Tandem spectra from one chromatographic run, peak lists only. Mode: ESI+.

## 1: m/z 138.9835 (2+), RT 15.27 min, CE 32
> 142.0277 / 9865
> 199.3684 / 10000

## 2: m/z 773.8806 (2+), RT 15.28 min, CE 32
> 291.8027 / 1156
> 397.9066 / 972
> 405.8756 / 1256
> 435.9188 / 880
> 437.9198 / 1223
> 439.9147 / 4126
> 440.9146 / 993
> 453.9205 / 1073
> 584.9106 / 2124
> 585.9091 / 862
> 596.9066 / 2406
> 598.8917 / 10000
> 599.8917 / 3091
> 612.8983 / 2014
> 743.8752 / 1360
> 756.8730 / 889
> 757.8657 / 4343
> 758.8608 / 1775
> 771.8506 / 1228
> 916.8569 / 2593
> 917.8393 / 1359
> 1075.7987 / 898

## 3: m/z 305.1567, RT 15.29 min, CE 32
> 51.9406 / 627
> 67.9352 / 1117
> 84.9380 / 305
> 102.9484 / 293
> 201.8647 / 1249
> 202.8735 / 3047
> 203.8801 / 1127
> 216.8902 / 444
> 218.8684 / 4114
> 219.8734 / 1600
> 220.8836 / 4949
> 221.8857 / 464
> 230.8683 / 306
> 232.8849 / 302
> 234.9008 / 836
> 236.8774 / 243
> 242.9050 / 607
> 258.8442 / 416
> 272.9521 / 405
> 276.8496 / 747
> 290.9606 / 1387
> 305.1593 / 10000

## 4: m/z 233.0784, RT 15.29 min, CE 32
> 56.9654 / 670
> 84.9596 / 2090
> 99.0802 / 1097
> 100.9914 / 842
> 106.9601 / 537
> 111.1172 / 400
> 115.0076 / 368
> 124.9703 / 463
> 155.0378 / 2585
> 171.0061 / 489
> 173.0143 / 409
> 173.0485 / 7397
> 183.0346 / 738
> 187.0019 / 524
> 189.0172 / 670
> 191.0589 / 1501
> 201.0082 / 418
> 201.0449 / 10000
> 205.0106 / 1050
> 219.0287 / 2322
> 219.0645 / 499
> 233.0746 / 1686

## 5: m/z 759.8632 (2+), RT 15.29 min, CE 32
> 291.8046 / 687
> 303.8054 / 464
> 307.8007 / 529
> 331.8004 / 443
> 397.9053 / 557
> 405.8737 / 1113
> 423.8868 / 471
> 435.9193 / 966
> 439.9157 / 2703
> 440.9178 / 598
> 453.9291 / 1104
> 538.8672 / 500
> 584.9043 / 724
> 596.8979 / 815
> 597.9014 / 435
> 598.8912 / 10000
> 599.8920 / 3398
> 600.8915 / 1124
> 612.9019 / 530
> 757.8668 / 1913
> 920.8424 / 1226
> 921.8373 / 586

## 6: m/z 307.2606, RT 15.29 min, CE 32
> 67.9337 / 2301
> 80.9470 / 6532
> 202.8710 / 4663
> 204.8698 / 4119
> 218.8648 / 4122
> 220.8822 / 10000
> 221.8785 / 3848
> 222.8819 / 4606
> 222.9270 / 2580
> 260.8376 / 2393
> 260.8947 / 2253
> 265.1747 / 4209
> 278.8493 / 4563

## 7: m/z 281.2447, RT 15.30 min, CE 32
> 57.0704 / 5811
> 80.9485 / 4942
> 81.0699 / 6696
> 83.0857 / 3478
> 84.9601 / 5434
> 95.0852 / 4909
> 99.0449 / 3759
> 109.1021 / 3987
> 165.0917 / 6782
> 167.8542 / 3261
> 180.8899 / 7858
> 208.8826 / 10000
> 224.8781 / 3637
> 226.8918 / 4086
> 250.1780 / 8466
> 267.9622 / 3426

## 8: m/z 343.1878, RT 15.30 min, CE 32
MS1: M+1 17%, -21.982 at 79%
> 80.9476 / 473
> 84.9590 / 342
> 240.2338 / 380
> 276.9489 / 281
> 283.2646 / 1426
> 284.2663 / 722
> 294.9596 / 345
> 343.1902 / 10000

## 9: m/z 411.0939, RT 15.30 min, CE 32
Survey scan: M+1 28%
> 80.9479 / 750
> 84.0805 / 346
> 129.9933 / 293
> 238.2527 / 2925
> 239.2575 / 1101
> 256.2638 / 1294
> 392.2551 / 482
> 411.0931 / 10000

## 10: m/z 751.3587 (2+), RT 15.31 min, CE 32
> 105.6097 / 1097
> 123.8663 / 1010
> 265.3241 / 1113
> 380.7309 / 1112
> 405.8808 / 1727
> 437.9221 / 2622
> 439.9137 / 6279
> 508.8465 / 1412
> 584.9006 / 1184
> 596.8936 / 6167
> 598.8916 / 10000
> 599.8830 / 2428

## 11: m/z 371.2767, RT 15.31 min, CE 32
> 73.0471 / 1453
> 80.9481 / 428
> 91.0576 / 1031
> 133.8315 / 219
> 202.8751 / 710
> 218.8706 / 592
> 220.8854 / 364
> 268.2658 / 301
> 268.9799 / 220
> 285.0096 / 1658
> 286.8602 / 339
> 304.9402 / 1044
> 310.9342 / 722
> 311.2997 / 628
> 312.2985 / 2654
> 322.9545 / 1193
> 323.9527 / 245
> 328.9422 / 187
> 335.8971 / 247
> 355.0689 / 1294
> 356.0785 / 233
> 371.2785 / 10000

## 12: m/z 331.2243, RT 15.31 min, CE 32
> 80.9478 / 702
> 82.9448 / 312
> 88.0761 / 352
> 98.9844 / 1973
> 176.9884 / 378
> 199.8903 / 265
> 213.9026 / 341
> 216.8876 / 296
> 296.9489 / 380
> 302.7913 / 345
> 331.2224 / 10000

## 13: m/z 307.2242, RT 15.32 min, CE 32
> 73.0519 / 297
> 80.9479 / 808
> 84.9593 / 307
> 100.9256 / 312
> 202.8737 / 917
> 203.8694 / 408
> 204.8747 / 676
> 206.8895 / 512
> 218.8686 / 890
> 220.8846 / 1519
> 221.8812 / 683
> 222.8839 / 841
> 265.1809 / 537
> 279.8531 / 392
> 307.2287 / 10000

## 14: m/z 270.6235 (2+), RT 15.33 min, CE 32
> 80.9485 / 359
> 84.9601 / 365
> 136.9310 / 1656
> 154.9418 / 1194
> 172.9527 / 472
> 192.9575 / 936
> 200.8946 / 349
> 210.9297 / 1515
> 210.9771 / 1191
> 213.9568 / 562
> 224.9547 / 603
> 228.9453 / 490
> 238.9677 / 445
> 255.9700 / 840
> 257.0344 / 509
> 343.1943 / 5361
> 344.1977 / 1160
> 423.1619 / 511
> 479.1874 / 10000
> 480.1905 / 1885
> 497.1972 / 1676
> 498.1982 / 338

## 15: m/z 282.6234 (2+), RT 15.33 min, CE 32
> 67.0542 / 358
> 69.0699 / 368
> 71.0856 / 355
> 81.0698 / 593
> 95.0853 / 830
> 97.0651 / 363
> 107.0857 / 431
> 135.1179 / 443
> 136.9314 / 2015
> 154.9412 / 1312
> 172.9531 / 488
> 192.9580 / 916
> 210.9666 / 1289
> 228.9776 / 520
> 250.1775 / 3035
> 300.0638 / 525
> 367.1934 / 6997
> 368.1954 / 1107
> 447.1606 / 402
> 503.1873 / 10000
> 504.1922 / 2432
> 521.1992 / 786

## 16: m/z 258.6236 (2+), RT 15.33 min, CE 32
> 80.9481 / 909
> 82.9446 / 768
> 84.9596 / 1584
> 127.9574 / 727
> 132.0131 / 835
> 145.9666 / 828
> 185.0297 / 1230
> 194.9357 / 781
> 197.0297 / 1367
> 198.9572 / 677
> 200.0135 / 1493
> 212.9461 / 4331
> 215.0399 / 7422
> 218.8689 / 1865
> 227.0544 / 1081
> 230.0254 / 1271
> 230.9554 / 1378
> 231.0406 / 886
> 243.9332 / 881
> 244.9319 / 804
> 245.0500 / 10000
> 302.8033 / 653

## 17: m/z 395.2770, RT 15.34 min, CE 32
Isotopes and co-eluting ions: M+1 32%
> 80.9477 / 1202
> 132.1195 / 546
> 395.2770 / 10000

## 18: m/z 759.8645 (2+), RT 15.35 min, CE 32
> 291.8066 / 646
> 303.8035 / 429
> 307.8030 / 485
> 397.9071 / 521
> 405.8730 / 1073
> 423.8876 / 475
> 435.9218 / 1041
> 437.9215 / 504
> 439.9157 / 2411
> 440.9177 / 546
> 453.9298 / 1090
> 538.8736 / 501
> 556.8812 / 467
> 584.9040 / 586
> 596.8964 / 1635
> 597.9015 / 811
> 598.8910 / 10000
> 599.8931 / 2727
> 600.8936 / 679
> 612.8944 / 461
> 757.8665 / 1675
> 920.8381 / 952

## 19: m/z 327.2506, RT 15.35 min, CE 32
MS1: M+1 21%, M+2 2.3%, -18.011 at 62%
> 80.9478 / 219
> 82.9446 / 75
> 98.9842 / 1078
> 174.9923 / 271
> 327.2508 / 10000

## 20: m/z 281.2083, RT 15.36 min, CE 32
> 55.0546 / 4168
> 66.9026 / 3376
> 67.0543 / 4742
> 69.0695 / 7218
> 80.9477 / 6767
> 81.0699 / 5173
> 83.0852 / 6947
> 84.9597 / 3847
> 95.0855 / 10000
> 97.1005 / 5118
> 107.0854 / 3439
> 109.1014 / 6852
> 121.1006 / 4361
> 123.1169 / 6612
> 125.0947 / 3584
> 149.1323 / 3629
> 165.0902 / 7003
> 180.8877 / 7609
> 198.8949 / 3544
> 208.8834 / 6982
> 226.8925 / 4494
> 263.2372 / 5148

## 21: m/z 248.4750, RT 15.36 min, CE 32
> 58.9605 / 1954
> 80.9479 / 3816
> 84.9596 / 2189
> 90.9472 / 1595
> 90.9864 / 1666
> 99.0802 / 6431
> 146.9734 / 3347
> 156.8901 / 3904
> 159.0647 / 7188
> 163.0376 / 2472
> 170.9577 / 3542
> 174.9006 / 2866
> 184.8844 / 2340
> 188.9688 / 7163
> 189.0193 / 2808
> 202.8947 / 7646
> 202.9847 / 6426
> 206.9775 / 3284
> 216.0184 / 2042
> 217.0121 / 2407
> 220.9064 / 10000
> 220.9913 / 2546

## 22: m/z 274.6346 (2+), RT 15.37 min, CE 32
> 67.9348 / 2362
> 80.9478 / 2430
> 84.9597 / 4592
> 121.0288 / 3165
> 145.9655 / 4051
> 167.0342 / 2801
> 182.9399 / 5333
> 183.9121 / 5387
> 184.9566 / 2489
> 185.1540 / 3017
> 200.9526 / 2625
> 202.8719 / 5151
> 203.8751 / 5602
> 204.8776 / 3310
> 206.8853 / 2294
> 214.9683 / 3286
> 218.8680 / 5722
> 219.8692 / 6451
> 220.8815 / 10000
> 221.8811 / 9250
> 227.9743 / 7443
> 245.9860 / 2780

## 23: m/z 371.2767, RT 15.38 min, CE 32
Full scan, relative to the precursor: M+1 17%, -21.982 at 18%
> 73.0468 / 280
> 80.9480 / 109
> 91.0578 / 239
> 133.0354 / 106
> 161.0297 / 1032
> 161.0602 / 55
> 202.8744 / 185
> 203.8774 / 61
> 218.8705 / 134
> 220.8831 / 102
> 268.9774 / 61
> 285.0113 / 370
> 304.9409 / 223
> 310.9344 / 133
> 311.2964 / 70
> 312.2991 / 455
> 322.9541 / 302
> 335.8943 / 56
> 345.8938 / 51
> 355.0692 / 302
> 357.2003 / 56
> 371.2779 / 10000

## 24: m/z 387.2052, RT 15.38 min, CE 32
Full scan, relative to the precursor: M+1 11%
> 80.9480 / 352
> 82.9449 / 214
> 112.9911 / 357
> 131.0020 / 571
> 167.0438 / 316
> 168.0534 / 222
> 173.0119 / 231
> 267.1629 / 3225
> 285.1161 / 206
> 285.1736 / 10000
> 299.1914 / 624
> 303.1843 / 2174
> 341.1984 / 1897
> 355.1828 / 407
> 373.1908 / 557

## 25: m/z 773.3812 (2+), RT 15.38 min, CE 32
> 291.8045 / 1083
> 405.8719 / 1829
> 435.9234 / 1177
> 437.9185 / 1481
> 439.9160 / 4773
> 453.9217 / 1599
> 582.8870 / 1107
> 584.9036 / 2639
> 594.8923 / 1443
> 596.8995 / 4153
> 597.9029 / 1157
> 598.8926 / 10000
> 599.8864 / 2424
> 612.8979 / 2264
> 613.8696 / 960
> 743.8859 / 1798
> 755.8679 / 1846
> 757.8693 / 4553
> 758.8606 / 1631
> 771.8586 / 1753
> 914.8297 / 1678
> 916.8448 / 3557

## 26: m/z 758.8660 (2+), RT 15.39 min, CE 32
> 291.8054 / 765
> 303.8031 / 679
> 397.9052 / 659
> 405.8716 / 1285
> 435.9185 / 1409
> 437.9220 / 1140
> 439.9154 / 2703
> 453.9267 / 1267
> 538.8763 / 635
> 584.8958 / 850
> 594.9019 / 637
> 596.8970 / 5566
> 597.8992 / 1428
> 598.8916 / 10000
> 599.8938 / 3423
> 600.8902 / 676
> 612.9004 / 784
> 755.8763 / 1368
> 758.8682 / 1898
> 916.8447 / 867
> 917.8438 / 1328
> 918.8456 / 1389

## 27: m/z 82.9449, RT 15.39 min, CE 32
> 55.0546 / 7628
> 56.0497 / 10000

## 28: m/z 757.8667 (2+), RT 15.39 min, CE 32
> 291.8024 / 886
> 303.8058 / 793
> 405.8781 / 1375
> 435.9203 / 1273
> 437.9180 / 852
> 439.9150 / 2649
> 453.9289 / 1293
> 584.9064 / 1108
> 594.8950 / 1770
> 596.8958 / 4336
> 597.9008 / 1109
> 598.8915 / 10000
> 599.8941 / 2588
> 612.9027 / 1628
> 743.8786 / 851
> 753.8562 / 829
> 755.8620 / 1265
> 757.8588 / 4470
> 771.8768 / 1158
> 916.8443 / 3589
> 917.8362 / 1309
> 918.8374 / 811

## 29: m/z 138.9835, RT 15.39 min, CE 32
> 50.0741 / 8467
> 70.8918 / 9712
> 83.0709 / 7681
> 100.1135 / 8696
> 105.0400 / 7793
> 106.9497 / 9282
> 117.9782 / 8403
> 123.0387 / 8086
> 126.8446 / 7881
> 132.0891 / 10000

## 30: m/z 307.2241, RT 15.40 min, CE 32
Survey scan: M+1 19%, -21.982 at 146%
> 51.9400 / 124
> 63.9891 / 87
> 80.9472 / 322
> 135.1151 / 97
> 202.8712 / 276
> 203.8712 / 122
> 204.8716 / 188
> 206.8790 / 101
> 218.8671 / 273
> 219.8708 / 143
> 220.8839 / 491
> 222.8803 / 318
> 242.8998 / 122
> 278.8491 / 213
> 307.2209 / 10000

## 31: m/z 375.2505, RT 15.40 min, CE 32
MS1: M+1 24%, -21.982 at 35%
> 80.9478 / 144
> 84.9594 / 97
> 190.8752 / 70
> 220.0230 / 63
> 249.1109 / 93
> 309.3676 / 72
> 343.2231 / 103
> 346.8857 / 78
> 375.2507 / 10000

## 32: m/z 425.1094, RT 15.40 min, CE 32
> 80.9476 / 606
> 281.1385 / 533
> 365.1943 / 3131
> 425.1060 / 10000

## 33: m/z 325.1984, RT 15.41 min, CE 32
> 67.9353 / 1475
> 80.9480 / 4138
> 84.9379 / 1515
> 102.9487 / 1288
> 127.9569 / 1199
> 145.9678 / 1479
> 195.0990 / 1920
> 201.8691 / 1242
> 202.8731 / 9317
> 203.8794 / 2762
> 218.8665 / 5141
> 219.8721 / 1798
> 220.8840 / 10000
> 221.8865 / 1533
> 230.8758 / 1387
> 260.9370 / 1364
> 278.9442 / 3249
> 290.9594 / 5231
> 296.9532 / 8817
> 297.9513 / 1203
> 308.9753 / 5349
> 314.9666 / 5047

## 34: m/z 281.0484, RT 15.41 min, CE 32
> 57.0701 / 6967
> 67.0544 / 4453
> 71.0855 / 4457
> 80.9476 / 5760
> 81.0697 / 10000
> 82.9447 / 3492
> 95.0859 / 8279
> 97.1010 / 3442
> 99.0432 / 3484
> 107.0862 / 5597
> 109.1013 / 6754
> 121.1019 / 3599
> 123.1166 / 4532
> 141.1275 / 3434
> 147.1169 / 3237
> 154.9828 / 3310
> 165.0909 / 4979
> 180.8879 / 8580
> 208.8837 / 5727
> 226.8948 / 6186
> 238.8921 / 4900
> 245.2283 / 3764

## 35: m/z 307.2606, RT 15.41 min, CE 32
> 51.9401 / 2259
> 80.9471 / 5175
> 84.9373 / 2123
> 84.9592 / 2664
> 202.8699 / 6640
> 203.8668 / 2872
> 204.8722 / 3626
> 218.8652 / 5814
> 219.8672 / 2765
> 220.8829 / 10000
> 221.8790 / 3250
> 222.8782 / 4171
> 260.8363 / 3239
> 260.8971 / 2217
> 278.8435 / 3423

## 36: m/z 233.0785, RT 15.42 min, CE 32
> 56.9652 / 822
> 80.9482 / 417
> 84.9599 / 2297
> 99.0810 / 1207
> 100.9914 / 871
> 106.9593 / 491
> 115.0066 / 470
> 124.9692 / 443
> 155.0385 / 3313
> 171.0058 / 615
> 173.0488 / 8013
> 175.0015 / 529
> 183.0343 / 602
> 187.0007 / 550
> 189.0174 / 825
> 191.0580 / 1636
> 201.0451 / 10000
> 205.0104 / 1470
> 205.0750 / 501
> 218.9226 / 525
> 219.0280 / 2495
> 233.0754 / 2676

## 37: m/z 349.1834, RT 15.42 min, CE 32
> 107.0831 / 199
> 139.0145 / 272
> 200.8769 / 474
> 216.8735 / 296
> 272.9817 / 956
> 302.9424 / 410
> 320.9559 / 343
> 335.1471 / 256
> 349.1794 / 10000

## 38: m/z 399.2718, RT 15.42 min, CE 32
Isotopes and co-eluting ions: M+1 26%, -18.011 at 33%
> 80.9481 / 2053
> 339.3257 / 2251
> 340.3294 / 1348
> 399.2709 / 10000

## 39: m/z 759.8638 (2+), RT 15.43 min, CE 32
> 291.8059 / 556
> 307.8004 / 513
> 331.7984 / 451
> 397.9055 / 520
> 405.8747 / 1155
> 423.8826 / 421
> 435.9201 / 942
> 437.9178 / 606
> 439.9152 / 2612
> 440.9211 / 523
> 453.9299 / 1107
> 538.8707 / 473
> 556.8826 / 494
> 584.8995 / 712
> 596.8964 / 1796
> 597.8978 / 886
> 598.8910 / 10000
> 599.8915 / 3115
> 600.8904 / 681
> 612.8934 / 542
> 757.8668 / 2185
> 920.8335 / 1122

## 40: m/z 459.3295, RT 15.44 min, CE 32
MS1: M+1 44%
> 51.0337 / 304
> 80.9482 / 267
> 89.0589 / 222
> 129.0919 / 223
> 302.7775 / 260
> 459.3313 / 10000

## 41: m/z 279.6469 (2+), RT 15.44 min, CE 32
> 56.9648 / 544
> 81.0694 / 587
> 86.0962 / 770
> 95.0854 / 537
> 104.1072 / 2576
> 112.9912 / 1405
> 120.5188 / 703
> 124.9995 / 556
> 129.5243 / 2235
> 148.5322 / 7207
> 149.0232 / 4875
> 157.5374 / 5498
> 164.5439 / 934
> 184.0733 / 3286
> 217.0003 / 803
> 235.0126 / 916
> 240.0997 / 1990
> 242.6281 / 805
> 270.6413 / 2289
> 279.6470 / 10000
> 319.1938 / 2354
> 337.2041 / 815

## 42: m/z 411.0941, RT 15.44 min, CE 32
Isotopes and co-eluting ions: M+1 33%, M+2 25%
> 57.0701 / 652
> 80.9480 / 877
> 85.1016 / 562
> 302.7702 / 510
> 411.0937 / 10000

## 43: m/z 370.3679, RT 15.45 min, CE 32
> 73.0473 / 606
> 80.9483 / 743
> 91.0578 / 702
> 95.0864 / 330
> 202.8745 / 931
> 218.8701 / 415
> 220.8860 / 589
> 227.1294 / 374
> 285.0099 / 905
> 304.9417 / 874
> 310.9356 / 611
> 311.2944 / 10000
> 321.2112 / 367
> 322.9539 / 1177
> 335.3976 / 506
> 338.2031 / 900
> 339.2251 / 490
> 342.4012 / 431
> 349.4120 / 494
> 355.0727 / 837
> 356.2187 / 701
> 370.3646 / 5815

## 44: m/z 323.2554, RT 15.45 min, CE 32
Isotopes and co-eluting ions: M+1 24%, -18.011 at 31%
> 55.9347 / 143
> 72.9375 / 459
> 80.9477 / 199
> 84.9382 / 448
> 102.9487 / 150
> 143.9503 / 166
> 188.8586 / 150
> 190.8724 / 790
> 191.8800 / 274
> 206.8669 / 480
> 207.8720 / 164
> 208.8840 / 1558
> 209.8855 / 159
> 218.8707 / 412
> 220.8844 / 359
> 224.8785 / 195
> 234.8603 / 149
> 248.8758 / 176
> 290.9216 / 187
> 308.9346 / 1289
> 309.9358 / 172
> 323.2566 / 10000

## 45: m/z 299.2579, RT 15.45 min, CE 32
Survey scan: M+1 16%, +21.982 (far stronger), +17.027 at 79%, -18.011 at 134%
> 57.0706 / 4569
> 79.0550 / 4722
> 80.9487 / 7729
> 81.0705 / 9412
> 86.0962 / 4757
> 93.0703 / 4945
> 95.0855 / 8980
> 104.1071 / 5988
> 109.1017 / 5635
> 141.0920 / 5663
> 141.1300 / 4341
> 184.0746 / 10000
> 199.8914 / 6824
> 200.8952 / 4647
> 216.8913 / 6702
> 254.8668 / 6490
> 255.8653 / 5624
> 270.8183 / 7851
> 285.0216 / 7247

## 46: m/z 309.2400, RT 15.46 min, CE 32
> 72.9374 / 4131
> 80.9482 / 2785
> 84.9594 / 1146
> 144.9961 / 1060
> 190.8733 / 5021
> 191.8790 / 1911
> 206.8694 / 4306
> 207.8777 / 1572
> 208.8835 / 10000
> 209.8874 / 1835
> 218.8670 / 1406
> 220.8838 / 1943
> 221.1540 / 1789
> 224.8789 / 1388
> 234.8656 / 1793
> 236.8790 / 2569
> 252.8706 / 1124
> 262.8967 / 3981
> 263.8892 / 1052
> 276.9506 / 1062
> 277.2195 / 1353
> 294.9625 / 4717

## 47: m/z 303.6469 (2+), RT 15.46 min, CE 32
> 86.0968 / 1678
> 104.1070 / 4773
> 112.9916 / 847
> 120.5199 / 780
> 129.5257 / 1982
> 148.5317 / 3030
> 157.5384 / 2849
> 184.0732 / 3711
> 200.8789 / 825
> 216.8744 / 1000
> 218.8905 / 1516
> 240.1004 / 2527
> 256.8441 / 1625
> 271.1553 / 776
> 274.8562 / 2191
> 275.8583 / 1085
> 294.6422 / 2065
> 303.6470 / 10000
> 306.9798 / 1344
> 367.1960 / 3401
> 368.2006 / 1047
> 503.1822 / 1142

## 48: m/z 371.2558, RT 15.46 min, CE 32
> 73.0470 / 945
> 80.9477 / 357
> 82.9447 / 180
> 91.0570 / 815
> 202.8732 / 665
> 218.8695 / 341
> 220.8853 / 361
> 268.9789 / 215
> 285.0113 / 1299
> 304.9429 / 724
> 310.9323 / 490
> 311.2969 / 175
> 312.2986 / 986
> 321.2079 / 641
> 322.9509 / 825
> 324.9422 / 228
> 328.9413 / 221
> 339.2197 / 745
> 353.2459 / 3315
> 355.0694 / 800
> 357.2349 / 280
> 371.2595 / 10000

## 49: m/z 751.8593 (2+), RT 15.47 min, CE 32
> 375.8270 / 1542
> 435.9102 / 1237
> 437.9173 / 2269
> 439.9067 / 5366
> 440.9204 / 1282
> 584.8842 / 3049
> 596.8875 / 3958
> 598.8893 / 10000
> 599.8887 / 2793
> 757.8499 / 1490

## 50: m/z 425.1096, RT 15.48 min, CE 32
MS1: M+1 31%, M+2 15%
> 80.9483 / 548
> 153.1895 / 211
> 201.1219 / 209
> 281.1356 / 548
> 365.1919 / 2352
> 425.1069 / 10000

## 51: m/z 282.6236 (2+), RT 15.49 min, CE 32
> 57.0702 / 2168
> 67.0544 / 1373
> 69.0700 / 2974
> 71.0857 / 2201
> 81.0701 / 3088
> 83.0854 / 2659
> 85.1012 / 2400
> 95.0859 / 3459
> 97.1008 / 2334
> 107.0857 / 1322
> 109.1012 / 2311
> 135.1180 / 1997
> 149.1313 / 1890
> 163.1501 / 1620
> 177.1643 / 1333
> 247.2432 / 2786
> 250.1779 / 10000
> 265.2516 / 3503
> 300.0614 / 2859
> 301.0567 / 1682
> 367.1967 / 1835
> 503.1889 / 5015

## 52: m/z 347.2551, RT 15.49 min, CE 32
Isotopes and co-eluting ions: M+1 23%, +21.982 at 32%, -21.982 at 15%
> 80.9479 / 1699
> 233.0687 / 2340
> 241.1132 / 967
> 251.0757 / 1150
> 301.1453 / 1361
> 315.1787 / 1675
> 329.2488 / 1919
> 333.8381 / 1161
> 347.2539 / 10000

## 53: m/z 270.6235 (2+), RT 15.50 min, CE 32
> 57.0698 / 1390
> 80.9480 / 1334
> 121.0645 / 1069
> 139.0025 / 1472
> 154.9411 / 1091
> 180.9612 / 1735
> 182.9428 / 1962
> 183.9140 / 1290
> 200.8928 / 1570
> 201.9255 / 1373
> 210.9355 / 10000
> 214.9130 / 1624
> 216.8804 / 1479
> 218.8894 / 2874
> 223.9512 / 1636
> 224.9522 / 3276
> 228.9469 / 2749
> 238.9694 / 1416
> 242.9620 / 1920
> 255.9654 / 2345
> 257.0334 / 4006
> 479.1902 / 3291

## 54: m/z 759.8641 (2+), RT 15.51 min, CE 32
> 291.8067 / 604
> 303.8041 / 499
> 307.8013 / 555
> 397.9053 / 545
> 405.8732 / 1260
> 423.8838 / 502
> 435.9214 / 1085
> 437.9185 / 592
> 439.9159 / 2554
> 440.9149 / 521
> 453.9290 / 1182
> 538.8707 / 550
> 556.8813 / 474
> 584.9025 / 698
> 596.8955 / 1650
> 597.9002 / 935
> 598.8909 / 10000
> 599.8917 / 3169
> 600.8898 / 734
> 612.8926 / 509
> 757.8645 / 1802
> 920.8453 / 880

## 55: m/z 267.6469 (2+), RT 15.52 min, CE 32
> 56.9651 / 684
> 57.0700 / 301
> 69.0701 / 229
> 71.9517 / 235
> 81.0696 / 350
> 83.0854 / 325
> 95.0851 / 557
> 104.9482 / 275
> 106.9635 / 460
> 109.1011 / 395
> 148.5326 / 268
> 211.1355 / 228
> 220.9528 / 280
> 238.9668 / 258
> 240.0998 / 303
> 253.0876 / 374
> 285.1737 / 10000
> 286.1778 / 1217
> 299.1916 / 794
> 303.1844 / 2471
> 304.1899 / 335
> 313.2069 / 266

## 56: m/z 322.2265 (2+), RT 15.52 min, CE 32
> 57.0701 / 1398
> 69.0702 / 278
> 71.0856 / 1150
> 81.0699 / 392
> 85.1012 / 701
> 95.0855 / 762
> 109.1011 / 413
> 112.0281 / 3059
> 131.0016 / 2454
> 149.0123 / 1154
> 217.1272 / 5112
> 217.6291 / 872
> 223.0488 / 1809
> 267.1629 / 1105
> 285.1741 / 2400
> 285.2417 / 471
> 286.1797 / 305
> 303.1841 / 529
> 322.2268 / 10000
> 341.1994 / 358
> 359.2102 / 2512
> 360.2137 / 406

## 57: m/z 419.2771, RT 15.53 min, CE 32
> 107.0492 / 2615
> 112.9909 / 526
> 131.0019 / 274
> 149.0590 / 450
> 176.9697 / 311
> 267.1628 / 3618
> 285.1736 / 10000
> 299.1877 / 581
> 303.1844 / 2220
> 341.2000 / 2446
> 387.2057 / 4976
> 419.2767 / 4951

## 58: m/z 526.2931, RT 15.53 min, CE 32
> 68.2512 / 2578
> 149.4433 / 3054
> 341.3031 / 5010
> 385.2736 / 4045
> 526.2972 / 10000

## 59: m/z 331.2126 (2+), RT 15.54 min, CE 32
> 57.0704 / 1915
> 71.0853 / 1799
> 81.0696 / 796
> 85.1004 / 1037
> 95.0858 / 1545
> 98.9846 / 2021
> 109.1013 / 723
> 166.9842 / 900
> 208.9950 / 734
> 211.2064 / 822
> 241.0209 / 1270
> 267.1658 / 2000
> 285.1727 / 5669
> 285.2435 / 1528
> 303.1818 / 1270
> 316.1771 / 1117
> 331.2139 / 10000
> 359.1726 / 952
> 377.1856 / 3101
> 378.1756 / 658
> 433.2081 / 1323
> 451.2175 / 1028

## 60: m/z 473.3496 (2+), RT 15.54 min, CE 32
> 80.9479 / 4023
> 82.9443 / 900
> 112.0280 / 829
> 131.0017 / 981
> 201.7428 / 587
> 209.3797 / 596
> 217.1260 / 1842
> 223.0489 / 899
> 238.8061 / 616
> 262.9635 / 798
> 267.1624 / 1075
> 285.1739 / 885
> 301.1491 / 811
> 322.2267 / 10000
> 322.7292 / 2983
> 359.2071 / 1013
> 376.2444 / 638
> 473.3554 / 7681

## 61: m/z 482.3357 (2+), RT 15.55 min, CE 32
> 80.9474 / 4960
> 85.0282 / 1351
> 203.8821 / 2394
> 291.8031 / 2928
> 302.7995 / 1452
> 303.8036 / 3851
> 307.7994 / 2324
> 319.8016 / 2829
> 405.8745 / 2604
> 411.9181 / 1748
> 419.8520 / 6241
> 420.8563 / 3413
> 449.8999 / 3697
> 453.8855 / 4359
> 454.8953 / 1580
> 467.9122 / 10000
> 468.9123 / 2183
> 927.9407 / 1556

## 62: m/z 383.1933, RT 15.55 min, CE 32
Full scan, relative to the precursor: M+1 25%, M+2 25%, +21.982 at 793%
> 80.9481 / 10000
> 162.8848 / 767
> 201.2568 / 762
> 302.7664 / 719
> 383.1966 / 2424

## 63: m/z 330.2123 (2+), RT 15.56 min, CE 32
> 80.9475 / 212
> 98.9845 / 338
> 206.0069 / 512
> 237.1273 / 2026
> 315.1745 / 10000
> 315.2387 / 245

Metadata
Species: Homo sapiens
Instrument: Thermo Q Exactive HF-X Orbitrap
Sample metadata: material: seminal plasma; birth outcome: Live birth; clinical group: normal semen quality; seminal quality: NSQ
Project: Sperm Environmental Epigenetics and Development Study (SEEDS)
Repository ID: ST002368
